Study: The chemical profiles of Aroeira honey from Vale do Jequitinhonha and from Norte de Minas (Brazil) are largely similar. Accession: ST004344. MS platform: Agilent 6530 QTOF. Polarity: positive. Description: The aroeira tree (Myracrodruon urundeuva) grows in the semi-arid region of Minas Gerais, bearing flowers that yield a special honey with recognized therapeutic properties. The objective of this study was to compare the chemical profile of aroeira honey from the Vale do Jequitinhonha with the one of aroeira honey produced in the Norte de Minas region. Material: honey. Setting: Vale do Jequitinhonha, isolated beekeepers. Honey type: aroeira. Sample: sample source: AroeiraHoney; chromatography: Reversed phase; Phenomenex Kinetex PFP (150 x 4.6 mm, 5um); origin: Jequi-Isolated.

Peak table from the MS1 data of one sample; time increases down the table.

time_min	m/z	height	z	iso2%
9.19	206.117	1.0e3	-	-
9.19	133.100	8.8e2	-	-
9.19	146.097	8.5e2	-	-
9.20	323.029	2.9e3	-	-
9.20	321.032	2.7e3	-	-
9.20	181.106	2.6e3	-	-
9.20	271.064	2.4e3	-	-
9.20	261.039	2.2e3	-	-
9.20	111.080	2.0e3	-	-
9.20	541.224	1.9e3	-	-
9.20	415.237	1.9e3	-	-
9.20	243.024	1.8e3	-	-
9.20	455.210	1.6e3	-	-
9.20	393.122	1.5e3	-	-
9.20	497.235	1.1e3	-	-
9.20	243.940	1.0e3	-	-
9.20	533.263	9.5e2	-	-
9.20	541.111	9.5e2	-	-
9.20	125.027	9.3e2	-	-
9.20	253.126	9.3e2	-	-
9.20	308.132	9.2e2	-	-
9.20	425.215	9.2e2	-	-
9.20	551.252	8.7e2	-	-
9.21	239.113	2.6e3	-	-
9.21	261.129	2.1e3	-	-
9.21	245.132	1.3e3	-	-
9.21	399.259	1.3e3	-	-
9.21	323.110	1.2e3	-	-
9.21	339.087	9.0e2	-	-
9.21	285.054	8.4e2	-	-
9.21	194.118	8.4e2	-	-
9.21	245.137	1.1e3	-	-
9.21	119.085	9.0e2	-	-
9.22	231.081	8.6e2	-	-
9.23	126.968	1.2e3	-	-
9.23	233.133	1.1e3	-	-
9.23	165.053	9.1e2	-	-
9.24	122.968	1.2e3	-	-
9.24	139.112	1.1e3	-	-
9.24	114.066	1.0e3	-	-
9.24	216.980	9.5e2	-	-
9.25	147.056	2.1e3	-	-
9.25	141.037	1.2e3	-	-
9.25	164.035	9.4e2	-	-
9.25	211.086	9.3e2	-	-
9.26	144.065	2.0e3	-	-
9.26	228.104	9.1e2	-	-
9.26	334.109	2.5e3	-	-
9.26	138.964	1.4e3	-	-
9.26	144.103	1.3e3	-	-
9.26	309.209	9.4e2	-	-
9.27	319.173	2.4e3	-	-
9.27	150.112	1.5e3	-	-
9.27	579.295	1.2e3	-	-
9.27	363.114	1.2e3	-	-
9.27	229.102	1.1e3	-	-
9.27	158.098	1.0e3	-	-
9.27	257.134	9.7e2	-	-
9.27	204.983	9.1e2	-	-
9.27	255.267	8.6e2	-	-
9.28	297.240	2.9e3	-	-
9.28	289.163	2.5e3	-	-
9.28	287.104	2.0e3	-	-
9.28	279.160	1.9e3	-	-
9.28	259.117	1.2e3	-	-
9.28	419.317	1.0e3	-	-
9.28	122.970	9.9e2	-	-
9.28	235.169	8.5e2	-	-
9.29	315.157	2.4e3	-	-
9.29	273.185	1.5e3	-	-
9.29	271.086	1.4e3	-	-
9.29	137.964	1.3e3	-	-
9.29	124.037	1.2e3	-	-
9.29	317.117	9.9e2	-	-
9.29	310.127	8.6e2	-	-
9.30	215.082	2.2e3	-	-
9.30	127.074	1.4e3	-	-
9.30	167.033	1.4e3	-	-
9.30	169.079	1.2e3	-	-
9.30	289.120	1.1e3	-	-
9.31	353.303	1.5e3	-	-
9.31	167.035	1.2e3	-	-
9.31	123.116	1.1e3	-	-
9.31	298.243	1.0e3	-	-
9.31	289.090	8.5e2	-	-
9.32	303.143	1.7e3	-	-
9.32	359.159	1.1e3	-	-
9.32	128.952	2.2e3	-	-
9.32	109.076	1.3e3	-	-
9.32	133.066	1.3e3	-	-
9.32	299.161	8.9e2	-	-
9.33	123.099	2.9e3	-	-
9.33	943.992	2.0e3	1	-
9.33	102.128	2.0e3	-	-
9.33	188.069	1.5e3	-	-
9.34	313.175	1.5e3	-	-
9.34	289.127	1.4e3	-	-
9.34	139.076	1.3e3	-	-
9.34	243.941	9.9e2	-	-
9.34	193.930	9.0e2	-	-
